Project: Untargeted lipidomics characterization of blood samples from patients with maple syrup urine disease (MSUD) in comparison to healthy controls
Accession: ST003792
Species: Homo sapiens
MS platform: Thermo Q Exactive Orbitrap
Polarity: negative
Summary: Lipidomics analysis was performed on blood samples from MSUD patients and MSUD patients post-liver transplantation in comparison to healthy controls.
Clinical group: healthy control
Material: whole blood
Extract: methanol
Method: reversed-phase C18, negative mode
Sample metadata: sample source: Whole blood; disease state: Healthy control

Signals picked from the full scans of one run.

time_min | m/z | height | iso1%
1.84 | 551.2993 | 1.2e4 | -
1.85 | 608.3574 | 2.1e5 | 34
1.85 | 431.3167 | 1.6e5 | 35
1.85 | 449.3276 | 9.1e4 | 32
1.85 | 433.2361 | 6.3e4 | 27
1.85 | 183.0118 | 4.0e4 | -
1.85 | 720.3710 | 3.7e4 | 37
1.85 | 622.3366 | 3.6e4 | -
1.85 | 509.3309 | 1.9e4 | -
1.85 | 690.3987 | 1.7e4 | -
1.85 | 355.2493 | 1.5e4 | -
1.85 | 590.3483 | 1.5e4 | -
1.85 | 311.2958 | 1.4e4 | -
1.85 | 750.4562 | 1.0e4 | -
1.85 | 415.2704 | 1.0e4 | -
1.86 | 498.2625 | 2.3e5 | 28
1.86 | 604.3642 | 2.2e5 | 36
1.86 | 160.9345 | 1.4e5 | -
1.86 | 554.3467 | 6.3e4 | 30
1.86 | 474.2628 | 5.9e4 | -
1.86 | 407.1875 | 4.5e4 | -
1.86 | 441.3587 | 4.2e4 | -
1.86 | 611.0374 | 3.9e4 | -
1.86 | 147.7900 | 3.5e4 | -
1.86 | 584.7851 | 3.4e4 | 52
1.86 | 410.1621 | 2.0e4 | -
1.86 | 365.2698 | 1.6e4 | -
1.86 | 456.3329 | 1.5e4 | -
1.86 | 572.3376 | 2.7e5 | 32
1.86 | 692.4147 | 5.1e4 | -
1.86 | 694.4302 | 3.4e4 | -
1.86 | 621.3052 | 2.8e4 | -
1.86 | 367.2160 | 2.7e4 | -
1.86 | 903.4209 | 1.9e4 | -
1.86 | 237.9164 | 1.4e4 | -
1.86 | 243.1600 | 1.3e4 | -
1.86 | 225.0250 | 1.1e4 | -
1.86 | 215.1649 | 1.1e4 | -
1.87 | 213.1855 | 1.9e5 | 15
1.87 | 552.2950 | 9.2e4 | 30
